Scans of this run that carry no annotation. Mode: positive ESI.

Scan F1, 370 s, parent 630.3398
586.0135,10000 | 568.0054,9741 | 586.9819,7607 | 569.0043,3647 | 611.9551,3127 | 542.0500,3101 | 612.9365,1969 | 524.0487,1580 | 570.0442,1570 | 587.9698,1328

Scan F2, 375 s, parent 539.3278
495.0948,10000 | 521.0197,5713 | 522.0458,3040 | 496.0278,2720 | 523.0453,1528 | 483.0398,1187 | 322.9671,894 | 497.0243,880 | 479.0686,849 | 467.0947,631

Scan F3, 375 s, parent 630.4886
295.1259,10000 | 614.1367,8721 | 585.9855,5635 | 568.0071,5244 | 611.9823,4880 | 267.1079,4016 | 596.2244,3862 | 569.0260,3118 | 587.0084,2991 | 570.0374,2910

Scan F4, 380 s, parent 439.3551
272.9984,10000 | 421.0744,3438 | 379.0378,2366 | 403.0406,2146 | 274.0072,1506 | 375.0831,1337 | 217.0300,1254 | 381.0397,1228 | 422.0405,1112 | 397.0309,967

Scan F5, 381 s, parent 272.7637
255.0410,10000 | 244.9832,1823 | 226.9655,1188 | 231.0138,784 | 241.0818,248 | 243.0167,246 | 195.0222,232 | 215.0102,208 | 202.9740,207 | 255.9283,166

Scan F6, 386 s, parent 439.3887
273.0092,10000 | 421.0641,2612 | 379.0589,2339 | 403.0240,1996 | 381.0179,1516 | 273.9705,1472 | 375.0653,1214 | 217.0252,1088 | 397.0594,892 | 405.0610,850

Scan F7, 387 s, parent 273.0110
255.0287,10000 | 245.0449,1323 | 243.0110,1304 | 256.0439,1072 | 227.0116,1008 | 215.0541,761 | 244.0643,614 | 253.1162,382 | 240.9872,290 | 229.0076,242

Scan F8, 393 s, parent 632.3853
295.1367,10000 | 614.1937,9102 | 588.0049,4268 | 323.1532,3840 | 615.9562,3540 | 596.1904,3455 | 267.1146,3347 | 615.1846,2744 | 612.9767,2012 | 613.2192,1844

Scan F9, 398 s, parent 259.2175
240.9782,10000 | 216.8788,5942 | 239.0222,5874 | 186.9799,3933 | 196.9906,3696 | 212.9352,3025 | 243.9901,3025 | 147.0844,1670 | 202.8342,1599 | 156.0528,1120

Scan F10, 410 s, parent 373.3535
246.9815,10000 | 235.0185,8037 | 248.0327,1267 | 127.0146,1235 | 354.9622,854 | 236.0507,521 | 151.0394,456 | 354.0488,453 | 330.9901,187 | 327.9808,181

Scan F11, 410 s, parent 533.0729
515.0565,10000 | 516.0298,3999 | 497.1247,2338 | 285.0342,2109 | 514.0715,1970 | 517.0496,1954 | 487.0269,1654 | 513.1228,1652 | 489.0023,1102 | 453.0656,960

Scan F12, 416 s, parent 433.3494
415.0255,10000 | 416.0392,2268 | 387.0405,1036 | 417.0270,975 | 376.0367,728 | 369.0222,726 | 370.0479,323 | 388.0032,283 | 377.0560,165 | 386.0395,143

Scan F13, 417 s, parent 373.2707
354.1032,10000 | 247.0210,3201 | 355.0715,2571 | 235.0497,2262 | 327.0695,1012 | 353.2450,756 | 297.0273,596 | 357.9720,304 | 355.9905,278 | 127.0594,249

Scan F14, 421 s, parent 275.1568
256.9432,10000 | 257.9570,2627 | 216.9590,2026 | 175.0532,1932 | 228.9260,1866 | 243.0220,1479 | 215.0842,1327 | 246.0531,1270 | 245.0896,1190 | 145.0222,1172

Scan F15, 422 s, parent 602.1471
572.9336,10000 | 558.8535,6107 | 574.0267,4990 | 574.9849,3821 | 559.8650,3336 | 584.8999,2697 | 585.9487,1737 | 583.9027,1689 | 560.8460,1386 | 560.0157,1367

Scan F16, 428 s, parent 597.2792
579.0612,10000 | 580.0359,3308 | 243.0333,1210 | 581.0526,796 | 561.0536,569 | 303.0497,530 | 255.0456,404 | 471.1184,377 | 287.0556,373 | 543.1063,361

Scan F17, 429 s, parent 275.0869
255.0811,10000 | 257.0643,9580 | 255.9616,4055 | 252.9561,2705 | 216.9708,1746 | 143.0530,1675 | 200.9651,1499 | 220.9288,1345 | 257.9596,1255 | 227.0842,1221

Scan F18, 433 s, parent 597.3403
579.0098,10000 | 580.0514,3101 | 581.0626,1022 | 566.1204,959 | 243.0328,947 | 561.0720,812 | 543.0776,463 | 578.0679,379 | 303.0485,364 | 287.0502,338

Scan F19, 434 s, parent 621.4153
603.0092,10000 | 604.0203,3379 | 545.0612,1913 | 605.0267,1434 | 570.9517,1009 | 287.0355,961 | 588.9261,789 | 559.0292,622 | 593.3037,550 | 316.9858,529

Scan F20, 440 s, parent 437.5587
419.0697,10000 | 395.0782,5723 | 377.0597,3376 | 420.0758,2729 | 396.0953,1427 | 273.0459,1255 | 421.0856,844 | 378.0872,833 | 327.0868,811 | 391.0899,682

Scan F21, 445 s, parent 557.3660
307.0112,10000 | 307.9951,1681 | 513.0496,1087 | 539.0587,534 | 540.9558,432 | 540.0394,253 | 511.0178,204 | 495.0399,185 | 538.0780,149 | 512.1350,142

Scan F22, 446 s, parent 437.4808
419.0797,10000 | 395.0852,5801 | 377.0795,3047 | 420.0765,2744 | 396.0890,1304 | 378.0894,883 | 165.0166,763 | 421.1356,475 | 326.9928,468 | 375.0738,364

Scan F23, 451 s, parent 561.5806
515.0508,10000 | 525.0610,8887 | 543.0071,7939 | 497.0438,4062 | 501.0833,3406 | 340.9925,3389 | 544.9713,3342 | 517.0881,3323 | 526.0197,3137 | 516.0413,3049

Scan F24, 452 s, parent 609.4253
591.0428,10000 | 203.0023,7588 | 278.0607,7417 | 593.0363,6274 | 590.1166,6055 | 591.9898,4529 | 280.0578,4302 | 508.0312,3738 | 534.0215,3184 | 205.0009,3066

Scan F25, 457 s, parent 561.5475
543.0254,10000 | 525.0353,6118 | 515.0567,5732 | 517.0596,3667 | 497.0581,3474 | 544.0325,3293 | 340.9949,2986 | 545.0486,2874 | 516.0861,2283 | 526.1041,2157

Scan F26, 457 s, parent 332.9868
315.0349,10000 | 303.0038,8818 | 303.9835,8613 | 290.9970,3552 | 316.0255,2839 | 305.0177,2460 | 287.0409,2224 | 313.2208,2075 | 330.9969,1577 | 278.2476,1270

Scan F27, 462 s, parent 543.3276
245.0134,10000 | 298.9969,7300 | 515.0310,3777 | 203.0294,3047 | 525.0206,2375 | 297.0224,2062 | 175.0306,1716 | 245.9872,1672 | 299.9929,1653 | 516.0229,1008

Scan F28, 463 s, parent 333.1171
314.9617,10000 | 303.9814,9814 | 305.0406,7900 | 315.1046,7002 | 313.0236,6729 | 291.0247,5728 | 313.2696,4707 | 316.3672,3608 | 303.0771,3564 | 329.6873,3547

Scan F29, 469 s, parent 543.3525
244.9813,10000 | 299.0117,9131 | 525.0557,3596 | 203.0279,3442 | 515.0284,3152 | 297.0071,2954 | 245.9773,1875 | 516.0490,1593 | 175.0220,1505 | 526.0737,1398

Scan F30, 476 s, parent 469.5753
451.1544,10000 | 296.0648,6680 | 452.1491,3091 | 156.0653,1412 | 297.0874,1333 | 453.1757,630 | 433.1698,389 | 434.1586,334 | 298.0101,223 | 157.0876,216

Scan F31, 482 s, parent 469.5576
451.1820,10000 | 296.0410,6753 | 452.1089,2610 | 450.1182,2361 | 156.1035,1827 | 297.0428,1267 | 453.0258,1072 | 434.1291,695 | 453.2352,545 | 407.1511,478

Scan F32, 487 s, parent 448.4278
392.0299,10000 | 393.0128,2217 | 430.0899,1256 | 431.0683,491 | 394.0390,347 | 412.1080,315 | 413.1537,165 | 432.0525,145 | 419.0662,128 | 390.1346,118

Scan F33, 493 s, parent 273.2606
197.0499,10000 | 240.9748,8589 | 258.0461,8340 | 243.0706,4724 | 256.1155,3518 | 187.1466,3467 | 214.0063,3376 | 230.9596,3271 | 230.0527,3020 | 222.0533,2971

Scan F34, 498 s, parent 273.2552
255.0187,10000 | 242.0084,5884 | 257.8984,5571 | 196.9785,5127 | 226.9941,4844 | 245.0681,4592 | 240.9580,4207 | 199.0200,3684 | 243.1620,3162 | 241.1475,2908

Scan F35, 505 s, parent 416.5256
398.1942,10000 | 271.1747,9268 | 399.1932,2184 | 279.1193,2142 | 401.1454,2107 | 272.1906,2079 | 253.1784,1990 | 213.1308,1602 | 251.1480,1016 | 297.1227,994

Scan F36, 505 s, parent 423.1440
283.1451,10000 | 295.1732,5015 | 405.1866,4417 | 351.1277,3628 | 406.2548,2406 | 390.1483,1970 | 271.9913,1732 | 387.1476,1699 | 323.9594,1694 | 399.0201,1560

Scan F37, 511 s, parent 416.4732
398.2102,10000 | 271.1804,8594 | 399.2043,3484 | 272.1874,2104 | 397.1884,1642 | 279.1924,1624 | 253.1555,1575 | 213.1561,1186 | 370.1816,1129 | 269.1571,651

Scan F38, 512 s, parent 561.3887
543.0159,10000 | 497.0730,4854 | 525.0408,4131 | 499.0679,3840 | 544.0087,3501 | 481.0818,3403 | 515.0472,2216 | 498.0767,1766 | 500.0581,1332 | 272.9639,1116

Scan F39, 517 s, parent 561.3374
543.0104,10000 | 499.0292,4756 | 544.0206,4683 | 497.0468,4617 | 481.0427,4092 | 525.0189,3604 | 515.0580,2013 | 273.0314,1394 | 482.0317,1327 | 545.0271,1246

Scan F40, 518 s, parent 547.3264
529.0260,10000 | 503.0829,3557 | 530.0722,3530 | 273.0425,3228 | 231.0179,1273 | 504.1004,977 | 257.0290,485 | 531.0833,468 | 274.0604,468 | 511.0877,421

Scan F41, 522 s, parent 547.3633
529.0500,10000 | 503.0985,3652 | 530.0228,2949 | 273.0522,1870 | 271.0359,979 | 231.0302,685 | 531.0140,638 | 504.0671,612 | 485.0377,563 | 274.0210,322

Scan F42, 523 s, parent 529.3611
511.0530,10000 | 483.0711,5029 | 501.0843,4600 | 512.0576,4319 | 485.0744,4043 | 243.0326,3455 | 484.0482,2146 | 271.0640,2014 | 487.0444,1885 | 513.0106,1702

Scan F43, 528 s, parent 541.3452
499.0081,10000 | 513.0334,8501 | 500.0147,2803 | 485.0443,2595 | 514.0284,2559 | 525.9667,1156 | 486.0631,717 | 498.0030,565 | 500.9789,533 | 515.0311,506

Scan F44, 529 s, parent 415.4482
119.1009,10000 | 295.0724,3833 | 133.0571,1731 | 277.0839,1323 | 397.1039,1246 | 120.1604,1213 | 398.1753,1020 | 279.0648,981 | 127.0378,819 | 271.2015,489

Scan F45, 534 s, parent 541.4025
499.0079,10000 | 513.0007,7808 | 525.0286,4897 | 524.0336,4177 | 500.0201,3308 | 514.0141,2847 | 485.0281,2406 | 522.9978,2300 | 525.9679,1686 | 498.0453,1445

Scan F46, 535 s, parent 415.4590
119.0935,10000 | 295.0612,6885 | 398.1729,4104 | 271.1412,2137 | 133.0677,1957 | 397.2339,1879 | 279.0707,1783 | 396.2409,1631 | 296.0975,1394 | 127.0467,1276

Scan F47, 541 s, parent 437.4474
419.2276,10000 | 303.0603,5840 | 420.1813,5781 | 418.2601,4226 | 392.1573,3770 | 417.1705,2957 | 399.9844,2690 | 394.1249,2561 | 377.2026,2544 | 273.0346,2240

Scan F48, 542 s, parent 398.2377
370.2041,10000 | 380.2092,3420 | 354.1838,3066 | 371.2132,2048 | 210.0953,1836 | 229.2380,1117 | 355.1535,931 | 352.2164,902 | 336.1471,890 | 270.1271,659

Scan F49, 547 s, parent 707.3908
689.1693,10000 | 690.0932,3599 | 671.1536,1526 | 691.1173,1420 | 524.1346,1177 | 672.1334,991 | 525.1105,543 | 506.0238,457 | 673.1677,331 | 688.1533,298

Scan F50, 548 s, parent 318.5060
300.2549,10000 | 282.2745,5269 | 301.2570,1812 | 283.2741,1003 | 265.2504,566 | 270.2517,380 | 264.2610,271 | 254.2428,123

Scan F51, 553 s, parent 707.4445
689.1558,10000 | 690.1221,3184 | 688.1411,1809 | 691.1405,1486 | 687.1644,1284 | 671.1402,1127 | 524.1254,1004 | 672.1486,669 | 525.1084,562 | 506.1371,366

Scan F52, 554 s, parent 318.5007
300.2490,10000 | 282.2642,5239 | 301.2607,1597 | 283.1865,1533 | 265.2538,930 | 264.2204,524 | 270.2102,457 | 299.1357,401 | 308.0168,351 | 185.1071,332

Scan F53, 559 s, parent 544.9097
527.0508,10000 | 489.0894,4048 | 528.0391,2844 | 473.1320,2615 | 517.0833,2319 | 273.0193,1637 | 525.0594,1621 | 257.0433,1445 | 499.0932,1431 | 445.1079,1312

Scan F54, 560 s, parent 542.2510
524.0936,10000 | 525.0980,4351 | 523.0414,3193 | 527.0490,2345 | 498.9875,1796 | 513.0530,1292 | 526.0331,1170 | 528.0580,796 | 510.1239,521 | 500.0174,457

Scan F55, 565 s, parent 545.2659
527.0228,10000 | 489.0968,3679 | 528.0265,3127 | 517.0764,3081 | 473.1175,2920 | 445.0839,1749 | 499.0833,1470 | 490.0892,1333 | 256.9944,1257 | 243.0390,1154

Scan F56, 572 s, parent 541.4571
498.9960,10000 | 513.0194,8262 | 523.0103,6851 | 485.0478,2834 | 514.0409,2686 | 524.0471,2482 | 499.9969,2471 | 525.0106,1720 | 525.9731,1238 | 498.0155,869

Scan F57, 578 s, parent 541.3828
523.0404,10000 | 524.0718,8037 | 525.0748,5620 | 499.0311,3359 | 513.0564,2335 | 527.0491,2175 | 500.0367,1377 | 497.0872,1216 | 507.0386,965 | 528.0670,776

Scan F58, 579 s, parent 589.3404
571.0619,10000 | 572.0597,3174 | 573.0601,2029 | 557.0632,1516 | 570.1655,801 | 558.0491,699 | 511.0050,526 | 544.0110,468 | 245.0371,425 | 561.0206,414

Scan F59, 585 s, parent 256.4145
237.1739,10000 | 213.0600,7134 | 233.7944,6699 | 239.0344,6553 | 231.7836,6509 | 130.1589,5605 | 241.8057,3630 | 199.0300,3113 | 213.8295,2878 | 238.2626,2688

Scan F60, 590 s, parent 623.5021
423.1539,10000 | 569.2201,9351 | 551.1722,6504 | 477.2318,5166 | 495.1647,4949 | 369.1614,4717 | 552.2232,2942 | 570.2327,2393 | 351.0991,1573 | 607.1639,1274

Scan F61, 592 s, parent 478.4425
337.2635,10000 | 418.1945,5103 | 460.2063,3127 | 459.1472,2966 | 338.2809,2273 | 419.1712,2184 | 461.0241,1619 | 461.2511,943 | 445.2883,871 | 469.1151,720

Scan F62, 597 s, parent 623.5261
605.1141,10000 | 551.1810,9712 | 423.2047,8911 | 495.2548,6421 | 369.1472,6001 | 569.2458,5737 | 587.1671,4441 | 603.9723,4353 | 425.1823,4343 | 589.0707,4280

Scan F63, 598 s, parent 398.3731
380.1957,10000 | 330.1370,5942 | 354.2009,3721 | 370.2139,3245 | 188.0188,2345 | 336.1360,2219 | 381.2056,1929 | 229.1631,1901 | 227.1689,1538 | 198.0460,1354

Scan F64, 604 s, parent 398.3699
380.1690,10000 | 330.1375,5503 | 370.1837,3313 | 354.2159,2488 | 340.1998,2368 | 229.1506,2241 | 381.1599,2194 | 188.0123,2074 | 227.0938,2068 | 379.2714,1991

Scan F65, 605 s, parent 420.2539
262.1018,10000 | 261.0793,8022 | 263.0743,4045 | 210.0002,2328 | 211.0696,2311 | 400.2144,1935 | 401.1393,1077 | 403.2170,825 | 356.3058,798 | 376.1722,724

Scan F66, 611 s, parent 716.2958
698.1166,10000 | 699.0571,4949 | 700.0653,2500 | 697.1464,515 | 696.1528,504 | 697.5496,459 | 686.1429,435 | 680.0907,409 | 672.1761,402 | 681.1248,309

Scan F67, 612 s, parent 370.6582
116.1272,10000 | 298.2270,5815 | 352.3503,3362 | 280.2123,2917 | 353.1996,1949 | 351.1615,1807 | 168.9288,1042 | 281.1075,1014 | 117.1364,944 | 347.7880,891

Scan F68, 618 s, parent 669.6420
419.1665,10000 | 557.2270,7266 | 331.1071,6802 | 597.2596,4290 | 287.0870,3557 | 271.1348,3479 | 463.1805,3101 | 420.1548,3062 | 435.1503,2759 | 243.0977,2681

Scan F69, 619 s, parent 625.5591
375.1471,10000 | 513.2562,8042 | 553.2786,5952 | 271.0903,4504 | 391.1429,4407 | 287.1723,4285 | 419.1316,3701 | 347.1472,3035 | 243.1021,3010 | 331.1356,2612

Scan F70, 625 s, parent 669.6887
651.2472,10000 | 650.1953,7109 | 557.2279,6748 | 419.2221,6470 | 598.1900,5317 | 331.0958,4941 | 652.0695,4106 | 597.2698,3938 | 652.5216,3252 | 639.3729,2964

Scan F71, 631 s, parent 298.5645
200.0412,10000 | 271.1387,5845 | 279.0250,5635 | 283.0844,4053 | 113.1271,3982 | 278.0843,3735 | 185.2206,3538 | 253.1429,3501 | 112.9282,3457 | 278.3090,2935

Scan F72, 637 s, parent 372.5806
300.2759,10000 | 116.1036,6816 | 354.3555,3818 | 282.2974,3699 | 301.2550,2715 | 355.3144,1044 | 117.1099,1008 | 283.2810,885 | 336.1931,701 | 264.2672,414

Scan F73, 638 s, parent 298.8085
279.2260,10000 | 158.1302,8828 | 281.1937,6836 | 199.9116,4009 | 280.2073,3901 | 249.2095,2925 | 264.2675,2788 | 177.0543,2175 | 219.0589,2173 | 268.9594,1919

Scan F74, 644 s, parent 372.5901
283.2546,10000 | 300.2679,7407 | 116.1264,5571 | 282.2821,3953 | 354.3578,3445 | 353.2859,3337 | 284.2910,2084 | 301.2894,1091 | 347.7203,832 | 355.0321,756

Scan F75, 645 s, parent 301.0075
299.3605,10000 | 282.2116,6255 | 226.0504,5322 | 255.1782,4768 | 245.0236,4075 | 283.2353,3826 | 270.3354,3782 | 189.8656,3752 | 269.3279,3291 | 279.0867,3247

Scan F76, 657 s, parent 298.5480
279.2261,10000 | 261.1899,2242 | 280.1604,1176 | 184.9906,952 | 189.0423,767 | 243.1762,742 | 268.3290,614 | 278.2085,578 | 205.0138,546 | 199.2039,489

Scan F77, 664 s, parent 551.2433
465.2388,10000 | 425.1992,6899 | 287.1299,2761 | 236.0305,1619 | 271.1141,1589 | 303.0305,1418 | 199.1094,1361 | 294.0837,1315 | 426.2118,1191 | 466.2570,1125

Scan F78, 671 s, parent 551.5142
299.1622,10000 | 425.2357,9785 | 465.2388,5874 | 349.1586,5410 | 273.0967,4932 | 533.2236,4304 | 393.0979,3833 | 343.1506,3645 | 287.1588,2832 | 535.2380,2695

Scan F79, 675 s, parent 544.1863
377.2968,10000 | 411.2995,4998 | 463.2661,4309 | 526.3141,3394 | 541.2788,3093 | 393.3383,2578 | 542.2535,2479 | 465.2220,2332 | 378.3684,1858 | 175.0727,1738

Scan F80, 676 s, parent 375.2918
157.0435,10000 | 249.1507,8809 | 277.1721,8799 | 159.0886,7578 | 251.1288,7549 | 263.1623,5874 | 223.1386,5542 | 209.0886,4858 | 211.2347,4453 | 291.1961,3936

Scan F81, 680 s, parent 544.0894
463.2381,10000 | 465.2140,3215 | 464.2562,3086 | 526.3267,1473 | 527.1011,1405 | 377.3403,1182 | 526.0623,1166 | 524.0842,1147 | 525.1268,1082 | 466.1734,975

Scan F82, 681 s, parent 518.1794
456.0970,10000 | 362.0298,9302 | 413.1693,6157 | 406.0190,4875 | 280.0539,4023 | 499.0601,3640 | 498.3313,3477 | 412.1386,3237 | 349.1879,3201 | 451.0979,2964

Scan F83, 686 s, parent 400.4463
382.2114,10000 | 356.1831,2269 | 383.1962,1903 | 201.0894,1449 | 372.2882,961 | 196.0649,951 | 338.2209,902 | 332.0975,850 | 357.2051,550 | 227.1373,525

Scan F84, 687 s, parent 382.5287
340.1506,10000 | 338.1871,9438 | 239.1387,4404 | 314.1339,4277 | 241.2008,3347 | 302.1106,2598 | 281.1096,2476 | 288.1959,2438 | 341.1964,2352 | 307.0943,2279

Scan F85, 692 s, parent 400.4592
382.2257,10000 | 356.1898,3743 | 383.2158,1838 | 201.1652,1532 | 372.2142,1460 | 196.0521,1412 | 229.1969,903 | 332.1627,790 | 357.1281,640 | 338.2015,624

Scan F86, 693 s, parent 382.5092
340.1915,10000 | 338.1807,7222 | 314.1174,4417 | 364.2125,3113 | 239.1719,2949 | 302.1270,1840 | 281.0815,1780 | 365.2654,1714 | 282.1322,1697 | 307.1302,1609

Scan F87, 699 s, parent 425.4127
407.2495,10000 | 365.2058,5747 | 406.1510,4019 | 408.2540,3689 | 405.3479,2825 | 389.2283,2104 | 283.2106,1626 | 354.3037,1605 | 301.1499,1505 | 300.0886,1207

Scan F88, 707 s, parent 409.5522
267.1404,10000 | 309.1846,6270 | 391.2088,5083 | 335.1054,4009 | 213.0827,3335 | 334.1315,3220 | 321.1983,2664 | 295.1236,2627 | 268.1353,2236 | 251.1433,2053

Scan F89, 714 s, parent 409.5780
334.1336,10000 | 335.1172,6562 | 378.1451,5908 | 391.2542,5791 | 390.3006,3447 | 267.1282,3357 | 336.0976,2310 | 283.1643,1317 | 268.1072,938 | 383.2366,874

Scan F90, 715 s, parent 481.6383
355.1910,10000 | 283.1510,5054 | 356.2019,2103 | 465.3373,1887 | 463.2579,952 | 466.2747,738 | 464.8504,705 | 240.2417,587 | 284.0719,487 | 357.2166,432

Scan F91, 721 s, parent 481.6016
355.2098,10000 | 356.1864,2257 | 465.2234,1255 | 283.1693,1105 | 372.1986,296 | 463.1025,222 | 464.3480,221 | 357.1776,220 | 463.3243,191 | 465.4234,176

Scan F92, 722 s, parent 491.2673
245.1310,10000 | 359.2608,5103 | 387.2021,4871 | 190.0910,4082 | 431.2615,3884 | 373.2126,3694 | 357.1142,2273 | 401.2588,1725 | 360.2330,1720 | 303.1954,1555

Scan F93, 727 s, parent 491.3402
245.1016,10000 | 225.0253,1638 | 246.0937,1199 | 259.1149,988 | 387.1647,870 | 253.0702,851 | 243.1314,850 | 431.2308,842 | 473.1581,797 | 261.1163,773

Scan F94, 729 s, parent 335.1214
279.0061,10000 | 237.0286,9316 | 185.0199,9263 | 222.9985,9263 | 239.0011,8652 | 198.9814,7690 | 315.1834,6855 | 224.9809,6367 | 208.9986,6328 | 251.0244,5488

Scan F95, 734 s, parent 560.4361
427.2834,10000 | 542.2571,9810 | 391.2357,3857 | 543.2448,3408 | 409.2972,3259 | 393.2927,2993 | 401.2452,2450 | 392.2384,2056 | 383.2988,1981 | 428.2802,1881

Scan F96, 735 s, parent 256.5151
102.0558,10000 | 186.1660,4739 | 206.8602,4382 | 233.8118,4253 | 237.2086,4148 | 172.1951,3618 | 173.0623,2874 | 149.0729,2473 | 111.0823,2344 | 158.1004,2322

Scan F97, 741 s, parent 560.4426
542.1897,10000 | 427.2981,7500 | 308.1072,5029 | 401.3340,4058 | 543.1732,3533 | 306.1037,2515 | 381.3685,2432 | 541.1068,1980 | 391.2702,1930 | 499.3120,1812

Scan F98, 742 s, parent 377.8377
159.1216,10000 | 171.0659,8789 | 157.0744,7432 | 253.1634,6084 | 251.1479,4749 | 197.0607,4243 | 211.1883,2397 | 293.1719,2327 | 252.1037,1996 | 209.0799,1986

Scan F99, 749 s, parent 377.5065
159.1004,10000 | 157.1132,9995 | 209.1287,9062 | 251.1463,8862 | 171.1266,7446 | 359.1430,5781 | 185.1591,4888 | 197.1097,4058 | 183.1209,3853 | 195.1140,3208

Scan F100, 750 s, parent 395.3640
377.2617,10000 | 269.0818,7349 | 348.1597,4189 | 297.1699,4133 | 349.1845,3762 | 161.1026,3687 | 268.0790,3594 | 375.3356,3401 | 311.1872,3237 | 376.1484,3228

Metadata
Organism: Fungi
Acquired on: amaZon X
Preparation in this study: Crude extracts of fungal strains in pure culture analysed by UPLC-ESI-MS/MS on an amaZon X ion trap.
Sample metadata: setting: root endosphere isolate; material: crude extract of pure fungal culture; method: UPLC-ESI-MS/MS, amaZon X
Title: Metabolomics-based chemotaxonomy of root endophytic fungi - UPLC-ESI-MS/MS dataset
